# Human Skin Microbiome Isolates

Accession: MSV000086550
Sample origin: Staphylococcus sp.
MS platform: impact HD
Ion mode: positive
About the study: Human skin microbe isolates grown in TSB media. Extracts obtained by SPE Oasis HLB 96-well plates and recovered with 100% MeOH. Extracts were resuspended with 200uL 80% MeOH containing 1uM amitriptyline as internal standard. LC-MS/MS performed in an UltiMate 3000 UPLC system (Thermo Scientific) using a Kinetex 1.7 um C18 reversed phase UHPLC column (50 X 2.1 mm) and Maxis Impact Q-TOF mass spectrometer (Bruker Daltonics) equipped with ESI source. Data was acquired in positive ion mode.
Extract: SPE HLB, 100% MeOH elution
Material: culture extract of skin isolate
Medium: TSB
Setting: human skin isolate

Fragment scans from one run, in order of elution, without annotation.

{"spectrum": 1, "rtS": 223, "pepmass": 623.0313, "mass_to_charge": [289.932, 331.945, 351.952, 393.964, 413.971, 415.967, 455.983, 457.979, 475.989, 477.985, 540.004, 541.008, 558.014, 623.031], "int": [7, 13, 9, 26, 16, 13, 21, 7, 23, 39, 100, 10, 32, 84]}

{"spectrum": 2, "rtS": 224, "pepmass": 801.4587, "mass_to_charge": [86.069, 120.057, 129.079, 169.113, 183.131, 197.112, 211.127, 263.127, 338.126, 342.229, 409.201, 437.198, 438.202, 550.285], "int": [30, 32, 31, 94, 35, 29, 47, 33, 66, 75, 66, 100, 43, 32]}

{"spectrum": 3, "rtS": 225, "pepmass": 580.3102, "mass_to_charge": [70.036, 86.069, 118.063, 167.062, 169.114, 195.059, 197.111, 213.070, 231.156, 241.068, 263.126, 338.127, 424.208, 500.284], "int": [37, 62, 32, 20, 100, 23, 24, 20, 42, 20, 27, 16, 31, 26]}

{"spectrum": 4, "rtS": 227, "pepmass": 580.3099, "mass_to_charge": [70.036, 86.069, 118.063, 167.062, 169.114, 195.059, 197.112, 213.072, 231.155, 241.067, 263.126, 338.126, 424.208, 500.283], "int": [55, 72, 26, 23, 100, 23, 24, 16, 47, 16, 28, 20, 34, 19]}

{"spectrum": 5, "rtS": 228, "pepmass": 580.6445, "mass_to_charge": [70.036, 86.069, 110.047, 118.063, 120.058, 129.080, 169.114, 195.059, 197.112, 226.140, 231.155, 241.068, 263.126, 424.207], "int": [61, 82, 40, 29, 27, 32, 100, 24, 34, 26, 34, 23, 96, 28]}

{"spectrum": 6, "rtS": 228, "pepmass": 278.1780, "mass_to_charge": [91.028, 105.045, 117.046, 155.065, 178.059, 179.067, 191.068, 192.073, 203.069, 204.076, 205.084, 218.093, 233.117, 278.178], "int": [42, 50, 65, 38, 32, 39, 100, 24, 31, 34, 58, 70, 75, 30]}

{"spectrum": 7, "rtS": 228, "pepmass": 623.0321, "mass_to_charge": [289.932, 331.945, 351.952, 393.964, 413.971, 415.966, 455.983, 457.978, 475.990, 477.986, 540.004, 541.006, 558.015, 623.031], "int": [7, 14, 10, 24, 15, 13, 20, 6, 22, 38, 100, 9, 33, 92]}

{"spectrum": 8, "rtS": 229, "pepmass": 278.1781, "mass_to_charge": [91.028, 105.045, 117.046, 155.065, 178.059, 179.067, 191.068, 192.073, 203.069, 204.076, 205.084, 218.093, 233.118, 278.178], "int": [49, 54, 64, 38, 32, 35, 100, 25, 35, 33, 53, 67, 62, 25]}

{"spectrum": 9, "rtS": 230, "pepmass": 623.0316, "mass_to_charge": [289.931, 331.945, 351.951, 393.963, 413.971, 415.966, 455.982, 457.978, 475.989, 477.985, 540.004, 541.006, 558.015, 623.032], "int": [7, 12, 9, 24, 15, 14, 19, 6, 24, 38, 100, 10, 35, 99]}

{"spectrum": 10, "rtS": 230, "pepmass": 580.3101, "mass_to_charge": [70.036, 86.069, 110.047, 129.079, 155.061, 166.069, 169.114, 197.112, 217.115, 226.141, 263.126, 264.128, 266.148, 377.188], "int": [32, 23, 37, 36, 11, 12, 43, 21, 12, 27, 100, 19, 13, 11]}

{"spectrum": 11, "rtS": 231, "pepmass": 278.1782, "mass_to_charge": [91.028, 105.045, 117.046, 129.047, 155.065, 178.059, 179.067, 191.068, 192.073, 203.069, 204.076, 205.084, 218.093, 233.117], "int": [51, 55, 67, 26, 38, 31, 36, 100, 27, 36, 37, 56, 69, 62]}

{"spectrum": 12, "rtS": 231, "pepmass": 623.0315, "mass_to_charge": [289.932, 331.944, 351.951, 393.964, 413.971, 415.965, 455.982, 457.978, 475.989, 477.984, 540.003, 541.006, 558.014, 623.031], "int": [6, 12, 8, 21, 14, 13, 19, 6, 22, 37, 100, 10, 30, 97]}

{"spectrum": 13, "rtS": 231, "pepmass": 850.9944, "mass_to_charge": [86.069, 169.114, 183.131, 211.128, 231.156, 324.219, 338.126, 409.201, 410.205, 437.198, 438.202, 441.303, 550.283, 607.307], "int": [31, 66, 29, 47, 66, 27, 51, 67, 18, 100, 28, 57, 41, 23]}

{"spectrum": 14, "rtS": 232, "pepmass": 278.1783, "mass_to_charge": [91.028, 105.045, 117.046, 155.065, 178.059, 179.067, 191.068, 192.073, 203.069, 204.076, 205.084, 218.093, 233.118, 278.178], "int": [52, 59, 73, 37, 32, 32, 100, 26, 36, 35, 56, 68, 56, 26]}

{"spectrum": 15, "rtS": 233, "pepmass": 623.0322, "mass_to_charge": [289.931, 331.944, 351.952, 393.963, 413.970, 415.966, 455.983, 457.979, 475.990, 477.986, 540.004, 541.005, 558.015, 623.032], "int": [7, 11, 9, 22, 15, 13, 18, 6, 21, 38, 100, 8, 31, 92]}

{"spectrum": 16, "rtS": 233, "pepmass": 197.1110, "mass_to_charge": [70.036, 98.034, 98.949, 100.047, 116.963, 124.088, 124.996, 132.936, 141.118, 150.946, 153.045, 154.053, 169.115, 197.111], "int": [39, 42, 38, 11, 12, 39, 11, 12, 14, 10, 14, 100, 26, 25]}

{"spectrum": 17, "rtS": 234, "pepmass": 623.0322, "mass_to_charge": [289.932, 331.945, 351.952, 393.963, 413.971, 415.967, 455.984, 457.978, 475.990, 477.986, 540.004, 541.007, 558.015, 623.031], "int": [8, 14, 10, 26, 17, 14, 22, 8, 24, 39, 100, 9, 33, 83]}

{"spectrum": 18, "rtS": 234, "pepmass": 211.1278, "mass_to_charge": [70.036, 86.070, 98.034, 110.047, 114.067, 127.067, 137.047, 138.107, 153.045, 154.054, 155.134, 183.131, 194.102, 211.128], "int": [58, 33, 76, 8, 54, 11, 10, 92, 10, 100, 19, 26, 8, 62]}

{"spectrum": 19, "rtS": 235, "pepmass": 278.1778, "mass_to_charge": [91.028, 105.045, 117.046, 129.048, 155.064, 178.058, 179.068, 191.068, 203.069, 204.076, 205.084, 218.093, 233.118, 278.177], "int": [40, 52, 84, 26, 35, 29, 48, 100, 34, 37, 52, 77, 71, 26]}

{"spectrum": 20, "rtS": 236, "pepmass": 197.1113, "mass_to_charge": [70.037, 72.052, 98.034, 98.949, 100.049, 124.089, 124.996, 132.937, 141.117, 150.948, 153.044, 154.052, 169.115, 197.111], "int": [35, 22, 41, 21, 10, 49, 11, 16, 14, 14, 23, 100, 36, 35]}

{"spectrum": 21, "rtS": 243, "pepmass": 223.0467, "mass_to_charge": [73.017, 151.006, 164.966, 169.016, 190.984, 191.983, 192.982, 196.958, 207.016, 208.015, 208.995, 209.997, 210.994, 214.968], "int": [7, 5, 4, 9, 68, 7, 7, 7, 60, 7, 100, 16, 8, 4]}

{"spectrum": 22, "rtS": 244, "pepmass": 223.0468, "mass_to_charge": [73.018, 91.030, 151.002, 164.966, 169.016, 190.983, 191.984, 192.981, 196.959, 207.016, 208.016, 208.995, 209.995, 210.992], "int": [6, 6, 9, 6, 10, 66, 9, 6, 7, 63, 6, 100, 15, 10]}

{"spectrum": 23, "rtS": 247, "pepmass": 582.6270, "mass_to_charge": [70.036, 110.047, 120.057, 129.081, 169.113, 171.057, 197.108, 226.137, 263.126, 264.128, 266.149, 377.191, 385.675, 526.248], "int": [10, 23, 14, 24, 21, 14, 10, 14, 100, 13, 18, 12, 11, 10]}

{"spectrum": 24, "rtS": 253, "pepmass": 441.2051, "mass_to_charge": [70.037, 84.019, 84.053, 86.070, 110.047, 120.058, 129.080, 130.029, 130.979, 136.055, 148.989, 231.109, 245.114, 441.201], "int": [9, 5, 8, 5, 9, 5, 9, 5, 10, 8, 7, 5, 5, 100]}

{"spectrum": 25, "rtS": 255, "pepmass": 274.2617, "mass_to_charge": [70.036, 88.048, 91.028, 102.067, 103.070, 106.061, 148.992, 191.071, 218.092, 230.231, 235.155, 256.249, 257.253, 274.262], "int": [10, 11, 3, 3, 4, 15, 3, 5, 4, 6, 3, 18, 5, 100]}

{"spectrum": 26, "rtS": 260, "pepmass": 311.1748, "mass_to_charge": [111.020, 125.037, 130.980, 148.990, 153.034, 163.092, 181.031, 181.106, 191.088, 193.067, 209.101, 210.105, 237.098, 309.123], "int": [14, 4, 5, 6, 34, 4, 4, 10, 14, 3, 100, 11, 16, 4]}

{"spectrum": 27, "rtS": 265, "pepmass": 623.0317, "mass_to_charge": [289.932, 331.945, 351.951, 393.964, 413.970, 415.966, 455.982, 457.979, 475.990, 477.985, 540.004, 541.007, 558.015, 623.031], "int": [9, 13, 10, 27, 17, 15, 23, 7, 24, 43, 100, 10, 36, 81]}

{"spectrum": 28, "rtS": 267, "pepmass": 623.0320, "mass_to_charge": [289.932, 331.945, 351.952, 393.964, 413.971, 415.966, 455.983, 457.980, 475.990, 477.986, 540.004, 541.006, 558.016, 623.031], "int": [9, 14, 10, 25, 17, 13, 21, 6, 23, 39, 100, 10, 32, 84]}

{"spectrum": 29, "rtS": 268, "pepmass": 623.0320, "mass_to_charge": [289.933, 331.945, 351.953, 393.964, 413.971, 415.966, 455.983, 457.979, 475.990, 477.986, 540.005, 541.007, 558.015, 623.031], "int": [8, 14, 10, 24, 17, 15, 21, 7, 23, 40, 100, 9, 31, 84]}

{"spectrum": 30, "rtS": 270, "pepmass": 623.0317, "mass_to_charge": [289.932, 331.945, 351.952, 393.964, 413.971, 415.966, 455.982, 457.978, 475.990, 477.985, 540.003, 541.007, 558.014, 623.031], "int": [8, 13, 10, 25, 15, 13, 22, 6, 23, 37, 100, 10, 32, 83]}

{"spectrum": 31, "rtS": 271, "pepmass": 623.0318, "mass_to_charge": [289.932, 331.944, 351.951, 393.964, 413.971, 415.966, 455.983, 457.979, 475.990, 477.986, 540.004, 541.007, 558.015, 623.032], "int": [7, 13, 10, 25, 15, 15, 21, 7, 24, 39, 100, 8, 33, 83]}

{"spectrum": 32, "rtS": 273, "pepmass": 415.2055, "mass_to_charge": [91.028, 107.061, 119.062, 120.065, 133.042, 135.058], "int": [3, 14, 100, 9, 3, 14]}

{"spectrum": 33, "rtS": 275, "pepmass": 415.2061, "mass_to_charge": [91.027, 104.037, 107.061, 117.046, 119.062, 120.065, 133.041, 135.058, 136.059], "int": [4, 3, 11, 2, 100, 13, 4, 17, 4]}

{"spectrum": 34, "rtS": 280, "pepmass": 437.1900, "mass_to_charge": [84.053, 110.047, 120.056, 129.080, 130.980, 136.054, 141.081, 148.991, 195.095, 211.134, 226.138, 303.111, 326.203, 437.187], "int": [8, 9, 11, 9, 10, 12, 5, 5, 5, 6, 11, 10, 5, 100]}

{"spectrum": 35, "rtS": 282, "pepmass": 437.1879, "mass_to_charge": [102.030, 110.047, 120.058, 129.081, 130.979, 136.057, 148.990, 167.004, 209.074, 274.144, 303.110, 326.201, 377.186, 437.188], "int": [3, 4, 4, 2, 4, 3, 2, 2, 3, 3, 11, 2, 3, 100]}

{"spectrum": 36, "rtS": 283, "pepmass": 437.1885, "mass_to_charge": [70.038, 84.051, 97.040, 98.033, 110.047, 120.058, 129.079, 136.054, 152.051, 211.126, 229.140, 303.110, 377.181, 437.188], "int": [6, 3, 3, 3, 10, 4, 4, 5, 3, 4, 3, 14, 3, 100]}

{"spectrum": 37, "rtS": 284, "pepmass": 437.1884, "mass_to_charge": [110.045, 120.058, 121.079, 129.081, 130.980, 136.052, 148.995, 202.086, 226.137, 229.139, 259.082, 303.111, 389.224, 437.190], "int": [17, 16, 5, 10, 14, 8, 7, 5, 5, 7, 6, 10, 6, 100]}

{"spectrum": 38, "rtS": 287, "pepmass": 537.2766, "mass_to_charge": [70.036, 84.052, 120.057, 136.051, 169.113, 245.113, 263.125, 423.168, 443.170, 461.183, 462.186, 463.196, 479.196, 480.194], "int": [6, 6, 5, 6, 6, 5, 14, 6, 9, 100, 19, 7, 27, 6]}

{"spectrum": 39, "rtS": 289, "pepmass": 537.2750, "mass_to_charge": [70.036, 120.058, 129.079, 130.979, 136.053, 263.126, 405.156, 423.173, 443.172, 461.183, 462.186, 463.182, 479.195, 480.198], "int": [6, 9, 12, 6, 6, 20, 7, 8, 21, 100, 13, 6, 35, 8]}

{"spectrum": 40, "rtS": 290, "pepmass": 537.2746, "mass_to_charge": [129.078, 136.053, 169.115, 197.111, 263.125, 405.156, 423.178, 443.172, 444.179, 461.185, 462.185, 463.181, 479.192, 480.197], "int": [11, 5, 9, 6, 15, 7, 6, 16, 7, 100, 24, 11, 31, 8]}

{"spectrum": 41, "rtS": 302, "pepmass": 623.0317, "mass_to_charge": [289.932, 331.945, 351.952, 393.965, 413.971, 415.966, 455.984, 457.978, 475.990, 477.986, 540.004, 541.006, 558.015, 623.032], "int": [9, 14, 9, 25, 16, 13, 22, 7, 25, 41, 100, 10, 33, 82]}

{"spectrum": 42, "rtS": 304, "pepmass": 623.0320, "mass_to_charge": [289.932, 331.945, 351.952, 393.964, 413.971, 415.966, 455.983, 457.978, 475.990, 477.986, 540.004, 541.007, 558.016, 623.032], "int": [8, 15, 9, 25, 18, 16, 23, 7, 24, 39, 100, 10, 34, 77]}

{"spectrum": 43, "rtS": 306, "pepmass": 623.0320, "mass_to_charge": [289.932, 331.944, 351.953, 393.964, 413.971, 415.966, 455.983, 457.980, 475.990, 477.985, 540.004, 541.007, 558.015, 623.031], "int": [8, 14, 9, 26, 16, 15, 22, 7, 25, 38, 100, 9, 34, 80]}

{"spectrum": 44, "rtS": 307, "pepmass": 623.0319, "mass_to_charge": [289.932, 331.945, 351.951, 393.964, 413.971, 415.966, 455.982, 457.979, 475.990, 477.986, 540.004, 541.005, 558.015, 623.031], "int": [9, 15, 10, 23, 17, 14, 22, 7, 26, 38, 100, 9, 33, 83]}

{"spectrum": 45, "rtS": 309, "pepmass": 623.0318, "mass_to_charge": [289.931, 331.944, 351.952, 393.964, 413.972, 415.966, 455.983, 457.979, 475.989, 477.986, 540.004, 541.005, 558.015, 623.031], "int": [9, 12, 10, 25, 17, 13, 23, 7, 24, 41, 100, 9, 35, 81]}

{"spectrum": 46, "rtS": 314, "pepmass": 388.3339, "mass_to_charge": [69.041, 88.048, 114.069, 118.978, 130.983, 132.079, 150.092, 176.989, 283.251, 284.255, 285.257, 299.044, 388.335], "int": [2, 7, 9, 2, 3, 66, 5, 3, 100, 20, 3, 3, 13]}

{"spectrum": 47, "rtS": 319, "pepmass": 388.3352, "mass_to_charge": [70.036, 130.978, 132.080, 133.081, 167.036, 207.017, 223.047, 225.027, 226.034, 281.038, 283.251, 284.257, 299.049, 388.339], "int": [9, 7, 45, 8, 9, 28, 36, 100, 8, 11, 64, 18, 47, 7]}

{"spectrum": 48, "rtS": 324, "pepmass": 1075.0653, "mass_to_charge": [86.069, 120.056, 261.132, 289.073, 374.219, 403.124, 475.275, 516.210, 663.285, 777.330, 870.439, 878.942, 890.414, 935.990], "int": [24, 33, 93, 35, 29, 74, 25, 100, 24, 22, 29, 37, 44, 31]}

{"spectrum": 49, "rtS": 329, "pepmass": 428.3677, "mass_to_charge": [69.039, 107.058, 109.076, 181.067, 309.268, 310.271, 311.277, 428.369], "int": [3, 2, 3, 2, 100, 26, 4, 12]}

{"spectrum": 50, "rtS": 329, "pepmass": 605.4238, "mass_to_charge": [311.288, 605.422], "int": [2, 100]}

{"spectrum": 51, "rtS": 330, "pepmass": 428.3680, "mass_to_charge": [69.041, 95.062, 123.019, 309.267, 310.272, 311.279, 428.364], "int": [2, 4, 2, 100, 32, 7, 10]}

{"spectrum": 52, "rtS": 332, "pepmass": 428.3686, "mass_to_charge": [81.042, 83.057, 99.015, 107.061, 109.078, 123.018, 123.091, 140.978, 309.269, 310.272, 311.285, 428.365], "int": [4, 3, 3, 2, 4, 3, 3, 3, 100, 23, 6, 7]}

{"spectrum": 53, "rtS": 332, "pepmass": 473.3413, "mass_to_charge": [251.036, 307.098, 471.258, 473.342], "int": [15, 8, 6, 100]}

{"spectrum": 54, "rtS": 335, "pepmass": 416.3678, "mass_to_charge": [283.251, 284.256, 297.268, 298.271, 299.274, 416.369], "int": [21, 5, 100, 25, 4, 6]}

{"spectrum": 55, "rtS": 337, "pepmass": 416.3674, "mass_to_charge": [85.072, 283.252, 284.255, 297.269, 298.272, 299.277, 416.369], "int": [2, 83, 18, 100, 24, 3, 7]}

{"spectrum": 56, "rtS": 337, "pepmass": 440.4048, "mass_to_charge": [85.037, 102.067, 123.094, 128.082, 169.116, 229.137, 283.252, 284.256, 300.279, 301.284, 340.313, 341.316, 438.188, 440.403], "int": [6, 16, 7, 6, 6, 8, 94, 15, 18, 7, 100, 25, 11, 43]}

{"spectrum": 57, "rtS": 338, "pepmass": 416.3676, "mass_to_charge": [95.059, 119.063, 283.252, 284.255, 285.257, 297.268, 298.271, 416.368], "int": [4, 2, 100, 25, 3, 42, 13, 9]}

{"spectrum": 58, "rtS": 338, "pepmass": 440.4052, "mass_to_charge": [85.037, 102.065, 123.019, 229.142, 283.252, 284.255, 300.279, 301.286, 320.246, 340.311, 341.315, 438.186, 440.401], "int": [8, 21, 7, 10, 100, 18, 15, 7, 7, 93, 43, 11, 46]}

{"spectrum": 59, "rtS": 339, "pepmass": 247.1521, "mass_to_charge": [98.034, 112.005, 120.057, 121.059, 124.063, 148.065, 154.055, 165.099], "int": [7, 7, 32, 5, 100, 26, 20, 12]}

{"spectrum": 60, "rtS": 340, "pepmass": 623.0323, "mass_to_charge": [289.932, 331.944, 351.952, 393.964, 413.971, 415.966, 455.983, 457.979, 475.990, 477.986, 540.004, 541.007, 558.015, 623.032], "int": [9, 14, 10, 22, 17, 15, 23, 7, 24, 39, 100, 10, 33, 83]}

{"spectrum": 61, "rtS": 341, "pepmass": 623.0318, "mass_to_charge": [289.932, 331.945, 351.952, 393.964, 413.971, 415.967, 455.984, 475.990, 477.986, 540.005, 541.005, 558.015, 620.441, 623.032], "int": [7, 13, 10, 22, 16, 13, 21, 22, 39, 100, 10, 31, 7, 83]}

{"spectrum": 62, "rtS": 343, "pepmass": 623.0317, "mass_to_charge": [289.932, 331.944, 351.951, 393.964, 413.971, 415.966, 455.983, 475.988, 477.985, 540.004, 541.006, 558.015, 620.443, 623.031], "int": [8, 13, 9, 24, 16, 14, 20, 23, 38, 100, 10, 33, 8, 81]}

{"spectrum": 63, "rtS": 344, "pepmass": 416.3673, "mass_to_charge": [84.054, 88.049, 114.067, 132.079, 133.082, 150.092, 251.030, 283.253, 297.269, 311.284, 312.288, 416.367], "int": [2, 7, 9, 87, 6, 7, 3, 4, 3, 100, 24, 24]}

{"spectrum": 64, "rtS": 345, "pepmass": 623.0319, "mass_to_charge": [289.932, 331.944, 351.952, 393.964, 413.970, 415.967, 455.983, 457.978, 475.990, 477.985, 540.003, 541.006, 558.014, 623.031], "int": [8, 13, 10, 25, 17, 14, 21, 7, 25, 39, 100, 10, 33, 78]}

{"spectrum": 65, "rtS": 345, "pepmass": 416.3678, "mass_to_charge": [70.035, 88.049, 114.067, 132.079, 133.082, 150.089, 251.036, 297.267, 311.284, 312.288, 313.294, 416.368], "int": [2, 5, 11, 85, 5, 7, 3, 3, 100, 23, 3, 20]}

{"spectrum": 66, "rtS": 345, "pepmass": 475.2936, "mass_to_charge": [147.096, 251.033, 252.037, 253.040, 307.098, 308.103, 309.102, 311.280, 363.163, 364.168], "int": [2, 100, 14, 3, 95, 21, 3, 2, 69, 20]}

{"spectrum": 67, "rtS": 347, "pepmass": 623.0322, "mass_to_charge": [289.932, 331.945, 351.952, 393.964, 413.972, 415.966, 455.983, 457.979, 475.990, 477.985, 540.003, 541.006, 558.014, 623.032], "int": [6, 13, 9, 22, 14, 12, 22, 6, 24, 40, 100, 10, 34, 95]}

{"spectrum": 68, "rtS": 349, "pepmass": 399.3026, "mass_to_charge": [283.251, 284.255, 340.352, 399.302], "int": [10, 6, 4, 100]}

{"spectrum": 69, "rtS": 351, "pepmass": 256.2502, "mass_to_charge": [88.047, 102.066, 144.117, 172.152, 256.250], "int": [9, 11, 5, 4, 100]}

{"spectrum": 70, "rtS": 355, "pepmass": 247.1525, "mass_to_charge": [103.028, 107.037, 120.058, 124.064, 125.066, 131.025, 148.066, 148.990, 154.055, 165.093, 172.091], "int": [7, 4, 17, 100, 6, 6, 12, 4, 7, 5, 7]}

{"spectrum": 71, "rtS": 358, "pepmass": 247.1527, "mass_to_charge": [83.031, 107.036, 120.056, 121.059, 124.064, 148.065, 148.990, 153.049, 154.052, 165.097], "int": [5, 7, 19, 5, 100, 21, 6, 5, 12, 8]}

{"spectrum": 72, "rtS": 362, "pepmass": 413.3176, "mass_to_charge": [223.082, 311.284, 312.286, 413.318], "int": [4, 23, 6, 100]}

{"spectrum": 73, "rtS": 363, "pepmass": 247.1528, "mass_to_charge": [98.032, 120.056, 124.063, 125.068, 148.066, 154.056, 165.094], "int": [5, 12, 100, 7, 37, 10, 16]}

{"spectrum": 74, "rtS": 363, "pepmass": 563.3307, "mass_to_charge": [176.973, 194.986, 269.028, 282.268, 369.329, 370.333, 409.325, 471.283, 472.289, 489.300, 545.321, 546.329, 560.511, 563.329], "int": [50, 100, 15, 6, 75, 13, 6, 20, 7, 6, 9, 9, 7, 94]}

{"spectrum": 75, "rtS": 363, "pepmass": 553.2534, "mass_to_charge": [123.093, 229.140, 283.247, 298.339, 340.312, 483.223, 550.631, 551.638, 553.254], "int": [7, 16, 16, 5, 20, 8, 43, 15, 100]}

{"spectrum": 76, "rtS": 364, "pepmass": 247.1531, "mass_to_charge": [66.004, 107.038, 120.056, 121.060, 124.064, 125.065, 148.066, 154.054, 165.095], "int": [4, 4, 12, 5, 100, 5, 21, 14, 5]}

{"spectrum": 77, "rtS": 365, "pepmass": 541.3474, "mass_to_charge": [98.958, 109.078, 142.918, 154.989, 173.000, 256.249, 283.256, 284.283, 311.287, 369.329, 370.332, 483.232, 484.233, 497.279], "int": [7, 3, 3, 9, 6, 17, 4, 4, 15, 100, 28, 6, 3, 4]}

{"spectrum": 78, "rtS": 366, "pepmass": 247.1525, "mass_to_charge": [102.941, 107.035, 120.057, 124.063, 125.068, 148.067, 153.047, 154.053, 165.095, 189.096], "int": [3, 4, 13, 100, 7, 23, 4, 10, 6, 4]}

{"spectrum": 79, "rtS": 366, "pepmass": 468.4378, "mass_to_charge": [85.037, 102.066, 123.093, 128.086, 311.285, 312.287, 328.310, 329.311, 368.344, 369.348, 394.361, 468.436], "int": [5, 17, 4, 3, 72, 14, 17, 4, 100, 26, 4, 47]}

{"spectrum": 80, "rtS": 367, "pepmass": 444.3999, "mass_to_charge": [311.284, 312.287, 313.287, 325.301, 326.305, 444.397], "int": [100, 23, 4, 19, 7, 6]}

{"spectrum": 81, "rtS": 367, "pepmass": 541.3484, "mass_to_charge": [109.076, 154.991, 173.003, 247.044, 256.253, 257.253, 283.256, 284.280, 311.283, 339.312, 369.329, 370.334, 483.224, 484.234], "int": [4, 14, 9, 4, 10, 6, 6, 10, 19, 5, 100, 29, 5, 4]}

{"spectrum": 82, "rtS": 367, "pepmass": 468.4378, "mass_to_charge": [62.033, 85.037, 102.067, 135.092, 311.284, 312.287, 328.311, 329.314, 368.346, 369.348, 412.369, 468.436], "int": [3, 5, 32, 3, 87, 31, 17, 7, 100, 47, 3, 63]}

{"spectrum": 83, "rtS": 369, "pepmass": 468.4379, "mass_to_charge": [102.065, 109.077, 123.094, 184.152, 311.284, 312.289, 313.292, 328.312, 329.315, 368.345, 369.348, 370.346, 412.372, 468.439], "int": [17, 4, 5, 5, 65, 24, 3, 16, 5, 100, 29, 6, 4, 46]}

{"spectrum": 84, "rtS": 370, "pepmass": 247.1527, "mass_to_charge": [70.036, 83.034, 91.027, 98.032, 107.036, 120.058, 124.063, 148.065, 154.053, 165.094, 172.093], "int": [5, 4, 5, 7, 11, 11, 100, 32, 10, 10, 8]}

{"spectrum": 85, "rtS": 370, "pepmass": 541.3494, "mass_to_charge": [109.077, 121.077, 154.990, 173.004, 256.252, 283.251, 284.282, 284.998, 311.285, 369.328, 370.332, 371.336, 498.282], "int": [6, 4, 26, 9, 19, 13, 17, 4, 17, 100, 37, 7, 4]}

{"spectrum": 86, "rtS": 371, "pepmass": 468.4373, "mass_to_charge": [83.059, 85.040, 102.067, 123.094, 311.284, 312.290, 328.311, 368.343, 369.348, 370.341, 466.265, 468.436], "int": [3, 5, 9, 5, 64, 16, 16, 100, 29, 3, 3, 40]}

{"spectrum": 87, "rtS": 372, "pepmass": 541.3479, "mass_to_charge": [98.958, 109.077, 154.989, 173.002, 225.029, 256.252, 257.257, 283.256, 284.291, 311.281, 357.060, 369.327, 370.332, 497.277], "int": [6, 8, 11, 8, 12, 15, 8, 11, 11, 26, 10, 100, 22, 6]}

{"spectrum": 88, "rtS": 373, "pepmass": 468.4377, "mass_to_charge": [85.073, 102.065, 111.053, 128.082, 175.089, 311.285, 312.290, 328.310, 354.335, 368.344, 369.347, 412.370, 468.439], "int": [4, 18, 4, 3, 5, 64, 15, 12, 4, 100, 38, 5, 31]}

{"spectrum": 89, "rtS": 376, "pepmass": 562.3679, "mass_to_charge": [137.038, 176.972, 194.985, 369.330, 370.328, 559.130, 559.372, 559.425, 559.517, 560.133, 560.432, 560.516, 562.366], "int": [4, 4, 5, 11, 5, 16, 5, 15, 13, 9, 8, 8, 100]}

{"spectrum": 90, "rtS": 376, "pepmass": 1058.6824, "mass_to_charge": [1058.682], "int": [100]}

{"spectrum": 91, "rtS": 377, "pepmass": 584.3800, "mass_to_charge": [198.959, 493.266, 558.019, 584.380], "int": [4, 9, 10, 100]}
